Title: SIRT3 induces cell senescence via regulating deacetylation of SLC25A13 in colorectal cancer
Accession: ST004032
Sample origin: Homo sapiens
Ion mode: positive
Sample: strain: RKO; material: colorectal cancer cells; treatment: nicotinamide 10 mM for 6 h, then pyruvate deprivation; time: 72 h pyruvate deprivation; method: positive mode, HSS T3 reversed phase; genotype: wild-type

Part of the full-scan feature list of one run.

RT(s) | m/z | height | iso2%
7 | 118.9424 | 5.1e6 | -
7 | 136.9526 | 3.5e6 | -
7 | 200.9715 | 2.5e6 | -
7 | 149.9397 | 1.8e6 | -
7 | 140.9611 | 1.1e6 | -
7 | 155.9739 | 9.2e5 | -
7 | 190.9993 | 7.2e5 | -
7 | 308.8985 | 4.4e5 | -
7 | 139.9627 | 3.3e6 | -
7 | 98.5121 | 3.0e6 | -
7 | 108.9582 | 2.6e6 | -
7 | 180.9890 | 2.5e6 | -
7 | 223.9873 | 2.5e6 | -
7 | 97.9688 | 2.3e6 | -
7 | 157.9732 | 1.9e6 | -
7 | 111.9682 | 1.8e6 | -
7 | 131.9293 | 1.5e6 | -
7 | 192.9786 | 1.5e6 | -
7 | 202.0151 | 1.3e6 | -
7 | 172.9556 | 1.2e6 | -
7 | 88.9526 | 1.2e6 | -
7 | 142.9585 | 1.1e6 | -
7 | 276.8953 | 8.6e5 | -
7 | 154.9895 | 8.5e5 | -
7 | 100.9319 | 8.1e5 | -
7 | 106.9426 | 6.7e5 | -
7 | 282.9090 | 5.7e5 | -
7 | 259.8931 | 5.2e5 | -
7 | 241.8827 | 5.1e5 | -
7 | 181.9874 | 4.4e5 | -
7 | 140.9507 | 4.4e5 | -
9 | 128.9504 | 4.3e6 | -
12 | 115.0751 | 5.1e5 | -
33 | 115.0751 | 6.1e5 | -
45 | 115.0751 | 6.1e5 | -
59 | 115.0752 | 5.4e5 | -
61 | 100.0244 | 4.6e6 | -
61 | 136.9527 | 1.3e6 | -
62 | 221.1481 | 5.9e5 | -
63 | 227.9435 | 6.2e5 | -
